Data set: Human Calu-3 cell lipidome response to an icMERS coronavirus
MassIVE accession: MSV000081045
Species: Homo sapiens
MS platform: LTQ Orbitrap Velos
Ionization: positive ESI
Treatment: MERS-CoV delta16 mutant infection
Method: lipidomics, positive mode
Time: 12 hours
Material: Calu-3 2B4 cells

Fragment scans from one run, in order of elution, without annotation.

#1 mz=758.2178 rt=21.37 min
281.0510   100; 299.0615   69; 415.0363   64; 341.0175   55; 355.0699   52; 184.0731   44
221.0842   40; 359.0287   40; 429.0883   39; 149.0448   38; 503.1084   16; 225.0426   16
239.0955   12; 147.0652   10; 344.9755   8; 474.9987   6; 207.0332   5; 295.1050   5

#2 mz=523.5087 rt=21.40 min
184.0733   100; 244.9428   40; 242.9445   28; 243.9410   23; 185.0768   20; 104.1067   19
339.3735   8; 439.5279   8; 396.3009   7; 412.1184   7; 222.1112   6; 342.1892   6
517.9881   6; 485.7378   6; 385.0726   6; 278.2465   6; 287.0446   6; 451.3690   6

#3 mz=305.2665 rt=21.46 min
288.2724   100; 270.2223   19; 287.2995   17; 204.1817   5; 190.2173   3; 259.2581   3
246.1961   2; 192.2365   2; 189.2123   2; 221.1889   2; 203.1896   2; 223.2726   1
164.1558   1; 235.1639   1; 191.2224   1; 289.1761   1; 163.0806   1; 207.1394   1

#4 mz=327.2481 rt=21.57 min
299.3075   100; 309.2880   64; 250.9792   47; 70.9854   13; 310.3443   12; 267.1075   10
174.9583   6; 136.9547   6; 298.3279   5; 253.1660   5; 291.3080   5; 295.2719   4
209.1810   4; 271.1003   4; 299.9425   3; 255.2542   3; 232.8787   3; 284.2444   3

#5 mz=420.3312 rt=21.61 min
403.2837   100; 171.0988   39; 266.2820   35; 420.3303   26; 267.2098   2

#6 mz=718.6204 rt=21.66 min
701.6449   100; 579.1174   35; 578.3656   16; 439.3043   12; 700.2750   11; 184.0926   6
658.5388   6; 702.6498   6; 660.5576   5; 343.2379   4; 657.3972   3; 654.3150   3
620.5405   3; 661.5465   3; 357.3873   3; 634.0992   3; 310.3667   2; 630.5566   2

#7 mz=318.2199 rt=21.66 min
318.2155   100; 316.1949   3; 282.2796   3; 300.2924   2; 229.1433   1; 170.9129   1
121.1006   1; 245.2240   1; 300.2306   1; 125.1006   1; 230.2050   1

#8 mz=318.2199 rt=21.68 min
300.3240   100; 301.3127   65; 276.2584   16; 194.1628   13; 283.2871   13; 272.2380   12
113.0918   12; 235.2465   8; 111.0970   7; 234.1763   6; 302.1051   6; 273.2826   6
263.0392   6; 211.2143   5; 209.1260   5; 93.0292   5; 203.2563   5; 179.0184   5

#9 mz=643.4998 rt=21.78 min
643.5009   100; 531.3759   45; 445.3157   12; 557.4393   7; 475.3127   3; 489.3790   3
501.3795   1; 377.2516   1; 613.4908   1; 378.2610   1; 625.4828   1; 587.4426   1
458.3151   1

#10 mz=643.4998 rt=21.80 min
531.4607   100; 445.4483   11; 557.5298   11; 378.3339   4; 613.5958   4; 501.5294   4
475.3922   4; 489.5155   3; 490.4674   3; 625.6384   3; 582.3929   2; 482.3630   2
583.3821   2; 532.4852   2; 377.3224   2; 587.5540   1; 364.2046   1; 584.3572   1

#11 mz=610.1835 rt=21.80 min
355.0699   100; 221.0842   35; 285.0097   30; 281.0510   22; 400.9840   17; 149.0448   16
266.9989   16; 299.0621   15; 239.0952   11; 415.0359   9; 128.9535   7; 418.9941   6
344.9774   5; 147.0653   5; 326.9677   4; 489.0508   2; 167.0552   2; 225.0419   2

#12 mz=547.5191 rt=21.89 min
280.2489   100; 268.2581   37; 263.2128   12; 245.1916   5; 281.0993   1; 251.2654   1
529.4677   1; 530.4851   1

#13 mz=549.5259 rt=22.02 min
281.2263   100; 282.2389   53; 280.1991   48; 269.1947   34; 268.2769   23; 270.1861   17
264.2195   11; 531.4536   10; 263.2349   6; 265.2508   5; 246.1740   4; 486.2040   4
489.3409   4; 462.3970   3; 532.5092   3; 245.2256   2; 444.3351   2; 247.2697   2

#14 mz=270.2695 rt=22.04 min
253.2027   100; 235.1841   51; 252.2517   9; 233.1787   7; 234.2004   5; 186.1181   2
157.1011   2; 200.1721   2; 164.1572   2; 151.0446   2; 199.1391   2; 214.1185   2
150.0519   2; 129.0346   2; 185.0818   2; 137.0782   1; 165.0758   1; 179.1883   1

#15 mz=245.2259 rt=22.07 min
176.0958   100; 190.1070   83; 162.0653   81; 164.0910   59; 148.0204   53; 161.0603   43
150.0369   41; 175.0717   38; 147.0484   37; 134.0195   36; 204.1257   36; 218.1605   35
149.0419   31; 163.0797   29; 132.9869   29; 189.0989   25; 121.0083   24; 136.0334   24

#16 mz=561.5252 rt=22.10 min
281.2724   100; 282.2755   69; 280.2698   52; 544.5070   13; 543.5007   11; 264.3123   8
263.3022   7; 265.2235   7; 246.2966   5; 526.6549   4; 461.2854   4; 245.2229   4
501.5433   3; 294.2628   3; 443.4009   2; 247.2743   2; 390.4752   2; 427.0779   2

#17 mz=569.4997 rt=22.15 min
551.5364   100; 465.4267   69; 430.9836   51; 483.3549   47; 302.2184   42; 552.3228   36
553.4124   32; 484.3199   24; 527.1453   22; 511.4391   21; 283.3544   19; 435.3828   16
468.2722   16; 510.4625   16; 526.2188   15; 485.3783   14; 506.9165   14; 450.3889   13

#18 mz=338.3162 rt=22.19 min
321.3631   100; 320.3138   59; 303.3050   23; 278.2256   17; 240.0616   17; 282.2632   16
212.2115   16; 264.3252   15; 302.2668   15; 242.1575   13; 254.0840   12; 275.3185   11
268.2180   10; 226.2052   10; 296.3255   10; 280.2982   7; 297.2650   6; 224.1978   6

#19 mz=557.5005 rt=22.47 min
557.5083   100; 540.5037   44; 539.4608   23; 499.4847   16; 513.2918   14; 521.5908   14
278.3040   12; 522.6005   11; 452.4294   11; 295.0928   9; 501.8995   9; 481.5786   8
442.4919   8; 290.3399   8; 284.2001   7; 541.6863   7; 497.5019   7; 500.2524   6

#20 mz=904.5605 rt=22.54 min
581.2426   100; 637.3055   26; 525.1801   25; 393.0861   7; 268.2633   2; 337.0231   2
469.1179   2

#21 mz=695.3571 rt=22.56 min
695.3647   100; 677.5977   51; 633.8244   35; 651.3823   34; 580.7109   32; 597.4977   29
678.2499   28; 596.5367   27; 571.7684   26; 635.5331   20; 520.8680   20; 678.9744   19
617.6188   19; 663.5481   18; 211.1940   18; 607.5767   17; 410.5038   15; 324.2368   15

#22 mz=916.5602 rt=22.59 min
581.2427   100; 637.3057   30; 525.1801   23; 393.0864   6; 337.0239   2; 469.1194   2
263.2372   1; 245.2267   1; 280.2632   1

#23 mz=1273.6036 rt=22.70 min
637.3185   100; 581.2815   39; 525.2133   15; 469.1161   3

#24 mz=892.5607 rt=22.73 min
581.2427   100; 637.3057   30; 525.1805   24; 256.2635   13; 393.0864   7; 337.0233   2
469.1154   2

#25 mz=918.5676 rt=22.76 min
582.2455   100; 583.2487   80; 526.1840   52; 581.2423   43; 527.1857   36; 393.0862   30
525.1792   29; 394.0898   28; 337.0238   26; 338.0272   15; 395.0916   11; 470.1203   11
469.1171   9; 639.3121   8; 147.1166   6; 638.3081   6; 339.0291   5; 239.0467   4

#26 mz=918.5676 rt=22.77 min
638.4508   100; 639.3991   99; 637.4323   35; 280.2429   5; 281.2581   4; 582.3519   4
640.0157   3; 583.4272   3; 282.2406   2; 581.4430   1; 263.2133   1; 264.2264   1

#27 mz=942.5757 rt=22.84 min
581.2425   100; 525.1799   54; 393.0863   29; 337.0237   19; 469.1165   9; 637.3054   8
147.1169   3; 239.0480   2; 295.1088   2; 95.0851   1; 289.2537   1; 121.1011   1

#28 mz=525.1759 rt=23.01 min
525.1815   100; 469.1189   64; 239.0475   23; 470.1221   14; 337.0247   12; 413.0560   8
393.0875   4; 227.0477   4; 141.0704   4; 283.1101   3; 295.1102   3; 240.0508   2
159.0809   2; 169.0766   1; 313.1209   1; 414.0592   1; 175.0160   1; 338.0281   1

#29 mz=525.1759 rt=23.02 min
469.4168   100; 413.3995   5; 468.7794   4

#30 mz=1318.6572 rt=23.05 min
1000.3586   100; 1183.1963   82; 1256.5768   51; 1295.6362   28; 1138.7971   27; 1259.6266   12
898.4592   10; 1257.2181   9; 791.8802   7; 954.9794   7; 694.5145   6

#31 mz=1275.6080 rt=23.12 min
638.3528   100; 639.3290   69; 637.3329   67; 582.2991   41; 581.2805   32; 583.2925   24
526.2083   18; 525.1826   14; 527.2570   8; 470.1794   3; 469.2810   2; 393.1669   1
471.1413   1

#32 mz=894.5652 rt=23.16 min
639.4261   100; 638.4828   86; 637.5393   26; 582.3994   2; 659.4826   2; 583.4687   2
256.2761   2; 257.2711   1

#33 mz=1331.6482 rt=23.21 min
1013.1583   100; 503.4456   41; 1304.0234   21; 607.2796   20; 1280.8689   14; 1279.2091   11
1064.9426   9; 694.2901   7; 695.3100   6

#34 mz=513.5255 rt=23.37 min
257.2668   100; 256.2632   50; 258.2697   48; 113.8562   3; 166.2015   2; 489.9149   2
355.1640   2; 375.9540   2; 388.0616   2; 147.1453   2; 141.1017   2

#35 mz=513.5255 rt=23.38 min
257.2869   100; 258.2750   55; 256.2833   53

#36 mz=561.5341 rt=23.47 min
306.2624   100; 543.4844   42; 544.5381   28; 256.2207   21; 271.1436   20; 289.2188   19
503.3633   19; 420.3699   16; 443.2997   15; 433.8181   15; 461.3568   13; 434.4768   10
281.1821   8; 501.3664   8; 542.1834   8; 280.2240   7; 305.1571   7; 476.2350   6

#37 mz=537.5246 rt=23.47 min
282.7248   100; 410.3521   50; 184.0733   43; 282.0513   21; 416.0377   20; 149.0446   20
300.0637   18; 281.0513   17; 299.0627   15; 256.2652   10; 291.7312   10; 282.1627   10
281.2363   8; 281.7395   7; 415.0402   6; 151.1906   5; 143.8199   4; 283.1301   4

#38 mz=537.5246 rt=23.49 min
410.3775   100; 282.2179   52; 520.2425   52; 281.2155   49; 519.4408   33; 521.2401   32
409.2256   30; 280.2991   21; 256.2654   18; 477.4408   18; 504.1278   18; 505.2182   11
257.2384   8; 479.4933   7; 183.9795   6; 501.4873   6; 449.4045   4; 407.3325   4

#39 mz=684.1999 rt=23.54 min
341.0173   100; 429.0880   87; 355.0698   87; 359.0284   73; 221.0842   43; 225.0429   21
149.0448   20; 281.0510   18; 400.9834   13; 239.0949   13; 285.0095   12; 299.0613   12
475.0027   8; 207.0320   7; 639.3101   7; 147.0656   7; 583.2484   7; 223.0629   6

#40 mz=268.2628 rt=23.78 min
251.2659   100; 233.2227   50; 177.1818   5; 141.9394   5; 101.8484   4; 250.2900   4
95.0869   4; 88.1077   4; 135.0197   4; 163.1548   3; 125.1111   3; 109.1099   3
114.0656   3; 170.2181   3; 149.1931   2; 151.1117   2; 123.0441   2

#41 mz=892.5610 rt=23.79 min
581.2423   100; 637.3052   29; 525.1801   23; 256.2632   13; 393.0862   9; 337.0235   2
469.1197   2

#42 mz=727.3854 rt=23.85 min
669.3736   100; 599.9355   11; 709.5202   10; 472.2252   7; 522.1345   7; 691.3870   6
505.9545   5; 421.2551   5; 471.3398   4; 625.5852   4; 667.9407   4; 701.2830   4
667.2295   4; 219.0689   4; 459.2840   4; 555.5991   4; 700.2863   4; 607.2656   4

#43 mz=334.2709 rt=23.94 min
304.2606   100; 334.2714   18; 222.1847   4; 316.3022   3; 278.2101   2; 212.1985   2
306.2720   2; 266.1290   1; 101.9803   1; 133.1739   1; 150.1444   1

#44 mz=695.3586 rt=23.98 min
677.6153   100; 637.3926   74; 635.6344   56; 678.4777   49; 605.5290   47; 686.6653   44
554.0823   36; 539.5417   29; 613.4310   28; 684.0065   28; 440.2413   28; 634.6771   28
417.1175   27; 439.4313   26; 676.4006   26; 477.4240   25; 632.7728   24; 632.0414   24

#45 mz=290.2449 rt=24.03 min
290.2430   100; 272.2527   62; 273.1615   16; 176.1026   5; 136.1239   4; 205.1886   4
161.1368   4; 191.1450   4; 135.1203   4; 234.2247   4; 181.9177   3; 248.2552   3
145.9966   3; 175.0137   3; 206.2040   3; 173.8486   2; 190.1228   2; 162.1329   2

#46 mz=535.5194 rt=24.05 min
268.2237   100; 519.0583   20; 526.9283   11; 517.5340   6; 503.1014   5; 527.5997   5
281.0506   4; 282.3078   3; 280.2737   3; 475.5443   2; 256.2595   1

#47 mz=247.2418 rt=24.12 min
135.0731   100; 149.0975   96; 163.1265   73; 177.1302   61; 191.1611   49; 121.0750   42
165.1428   28; 151.1007   25; 95.0402   22; 205.1857   20; 137.0868   20; 109.0505   19
123.1000   16; 81.0670   14; 219.2231   8; 111.0784   5; 93.0305   4; 97.0889   4

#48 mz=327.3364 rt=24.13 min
299.3534   100; 251.0668   93; 309.2688   76; 310.3338   28; 267.2860   26; 282.2347   22
175.0231   16; 271.1819   15; 285.2259   8; 291.3171   8; 253.2986   8; 99.1014   8
166.9726   7; 269.3323   7; 227.0664   6; 252.0995   6; 197.0963   5; 292.2163   5

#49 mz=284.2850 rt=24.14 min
267.2733   100; 249.2498   51; 266.2833   42; 248.2603   22; 247.2832   6; 213.1848   3
185.2039   3; 171.1861   3; 152.1823   2; 164.1364   2; 165.1626   2; 192.2221   2
151.1668   2; 143.1402   2; 150.1456   2; 111.0710   2; 214.2442   2; 115.0058   2

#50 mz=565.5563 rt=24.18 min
283.2865   100; 284.2707   51; 282.3007   47; 266.2279   3; 248.2221   2; 265.2412   2
547.5019   1; 267.3371   1

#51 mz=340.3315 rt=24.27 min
322.2581   100; 323.2745   52; 298.2870   36; 267.2761   28; 285.3206   20; 280.2346   18
281.3011   15; 137.1262   15; 172.0995   11; 324.9153   11; 95.1257   9; 111.1478   9
109.0701   9; 308.2389   8; 81.0471   8; 252.2835   8; 247.3032   7; 263.2896   7

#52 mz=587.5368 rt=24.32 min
306.2903   100; 446.5043   74; 569.4174   73; 282.2422   57; 570.4124   43; 527.1274   27
377.3141   26; 395.2780   23; 289.3019   21; 370.1778   17; 529.5840   12; 425.3855   12
501.7670   11; 475.4824   9; 531.5051   7; 378.2158   6; 344.3022   6; 397.4365   6

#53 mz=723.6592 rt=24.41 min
301.2517   100; 301.7540   42; 441.8838   12; 344.1901   8; 704.0808   8; 656.7612   7
106.8737   6; 375.1269   6; 530.8804   6; 256.7871   6; 90.0723   5; 122.9793   5
91.9966   5; 277.9872   5

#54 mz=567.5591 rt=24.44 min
284.3075   100; 285.3004   72; 283.2661   68; 282.2871   18; 286.2629   16; 549.5656   4
507.4739   2; 268.2939   2; 249.2675   2; 426.8087   2; 247.2628   2; 528.8447   2
457.2079   1; 213.2322   1; 521.5364   1; 387.4056   1; 287.1191   1

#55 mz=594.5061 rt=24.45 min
313.2355   100; 346.2079   98; 344.1928   46; 282.2791   34; 263.2369   24; 280.2634   20
245.2264   11; 362.2032   10; 264.1816   8; 265.2526   7; 248.0985   7; 257.1740   6
234.0834   6; 247.2421   4; 95.0851   4; 109.1010   3; 135.1166   3; 128.1068   3

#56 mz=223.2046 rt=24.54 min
205.1362   100; 109.0926   10; 135.0101   10; 149.0817   8; 123.0677   7; 97.1038   7
111.0858   6; 95.0258   5; 125.1154   5; 121.1389   4; 206.9671   4; 83.0759   3
137.1512   3; 163.1588   3; 81.0800   3; 139.0253   3; 141.1202   3; 151.1182   2

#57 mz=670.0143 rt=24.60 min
613.4644   100; 652.6530   80; 614.3994   52; 651.5822   51; 414.4259   48; 609.7092   28
653.4647   28; 626.4805   24; 482.7134   23; 528.5710   19; 610.6122   19; 538.6309   18
612.3075   17; 595.7518   16; 660.6642   16; 387.3116   15; 625.5198   14; 571.6640   14

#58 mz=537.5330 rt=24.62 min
282.2914   100; 256.2500   52; 396.4456   11; 520.3140   8; 519.6094   6; 521.2401   4
477.5295   4; 265.2288   3; 504.0993   2; 283.1862   2; 281.1871   2; 449.5132   2
505.3341   1; 395.4386   1

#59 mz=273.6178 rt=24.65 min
257.2301   100; 256.1675   56; 211.0634   32; 175.1551   30; 195.1692   24; 201.9287   23
231.0752   23; 252.1008   22; 189.0659   21; 215.1745   20; 239.0840   20; 99.1209   20
161.1145   17; 164.9345   17; 232.2576   17; 201.0807   16; 263.1780   16; 143.1681   16

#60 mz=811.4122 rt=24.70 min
751.6489   100; 793.6292   63; 752.6620   42; 530.3109   36; 626.6370   26; 529.4150   20
794.7837   18; 663.9645   17; 726.9193   17; 670.8632   16; 627.6888   15; 792.8106   14
538.4262   13; 512.5361   13; 767.3772   10; 299.7722   10; 765.5125   9; 677.5413   9

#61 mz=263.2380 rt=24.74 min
245.2014   100; 165.1038   10; 163.0989   9; 135.0829   9; 149.0877   8; 109.0444   7
123.0613   7; 121.0299   6; 151.1468   6; 137.0583   6; 247.2638   5; 189.1695   5
95.0314   5; 175.1724   4; 81.0100   4; 161.0775   4; 177.1740   3; 127.0832   3

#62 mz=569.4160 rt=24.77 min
288.2834   100; 551.5529   29; 428.5145   28; 552.4605   11; 429.4242   9; 285.2229   9
509.5500   8; 284.3297   6; 559.6509   5; 283.2700   5; 483.1916   5; 205.0285   4
305.2361   4; 313.3237   4; 485.3320   3; 433.7624   3; 520.9051   3; 504.3897   3

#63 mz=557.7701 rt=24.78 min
540.4989   100; 539.3513   83; 515.4487   56; 313.1471   32; 417.1734   27; 483.4296   26
541.5187   24; 523.8456   21; 512.4853   17; 521.6502   17; 163.9874   16; 522.5816   15
497.5860   14; 501.3927   14; 549.1303   14; 416.2212   13; 395.3689   11; 371.4419   11

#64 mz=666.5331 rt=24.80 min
525.7841   100; 385.1573   57; 384.1668   48; 648.5921   19; 649.5572   8; 610.5043   6
582.4175   6; 630.6456   5; 631.4851   5; 542.5287   4; 592.4125   4; 383.1906   4
606.5315   4; 526.4385   4; 387.2537   3; 596.7425   3; 184.1303   3; 419.4834   3

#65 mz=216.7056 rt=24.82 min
199.1552   100; 173.1082   45; 155.1549   39; 157.1016   19; 189.1096   12; 133.1056   12
161.1558   12; 130.1063   6; 109.0591   6; 156.0453   4; 203.0689   3; 199.8766   3
162.8698   3; 147.1328   3; 83.1189   3; 175.1795   2; 172.0150   2; 119.1471   1

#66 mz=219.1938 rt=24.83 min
121.0367   100; 135.0184   97; 149.0806   93; 163.1006   92; 106.9958   43; 71.0346   41
177.0624   33; 57.0666   21; 93.0311   9; 201.1340   7; 123.0800   5; 119.1476   5
137.0680   5; 105.1110   4; 147.1555   3; 109.1111   3; 81.0397   3; 191.1550   2

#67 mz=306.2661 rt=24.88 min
306.2699   100; 289.2674   13; 271.2849   5; 288.3214   1; 205.1960   1

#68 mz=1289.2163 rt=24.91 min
1204.1610   100; 658.5363   99; 1270.8778   77; 835.0646   65; 651.5129   63; 1071.7070   60
961.8123   59; 781.5146   57; 1202.1313   56; 1245.2985   53; 1228.8762   49; 586.1011   46
541.5366   44; 1272.0330   40; 1015.4221   39; 1204.8003   36; 1170.0386   35; 638.4262   29

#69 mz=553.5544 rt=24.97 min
283.2328   100; 284.2414   52; 271.2427   49; 282.2473   48; 270.2293   29; 272.2355   28
535.3777   2; 266.2566   2; 248.2393   2; 267.2689   1; 265.1996   1; 247.2008   1

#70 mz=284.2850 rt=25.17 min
267.2449   100; 249.2220   54; 266.2640   18; 248.2285   9; 247.2247   6; 214.1650   3
228.1952   2; 164.1003   2; 151.1163   2; 199.2027   2; 185.0930   2; 129.0710   2
165.1183   2; 136.0449   2; 150.0688   2; 143.1136   2; 227.2372   2; 157.0958   2

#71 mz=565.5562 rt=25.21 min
283.2755   100; 284.2832   57; 282.2928   52; 266.3029   3; 265.2376   2; 247.3099   1

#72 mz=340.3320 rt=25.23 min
322.3100   100; 312.3259   75; 95.0847   36; 172.0064   36; 266.2544   32; 324.9889   29
186.0217   27; 109.1012   24; 200.0367   23; 265.2570   19; 111.1154   17; 291.7135   17
147.9803   14; 121.9758   14; 334.0609   14; 97.8822   14

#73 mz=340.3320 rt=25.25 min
322.3176   100; 323.2763   71; 269.3121   56; 312.3851   23; 266.3039   13; 265.3114   9
239.2096   7; 121.1122   6; 200.0658   6; 255.2458   6; 325.0861   5; 287.2795   4
284.1734   4; 298.0859   4; 172.0436   4; 304.3771   4; 96.0618   4; 311.3638   4

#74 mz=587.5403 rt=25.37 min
569.5541   100; 531.3899   84; 570.4221   69; 306.3005   68; 452.3101   25; 527.4740   21
551.4686   18; 500.9609   18; 487.4373   16; 530.4821   15; 544.6779   15; 282.3303   15
532.4882   14; 469.4332   12; 529.6512   12; 434.4983   12; 483.3590   12; 365.1733   11
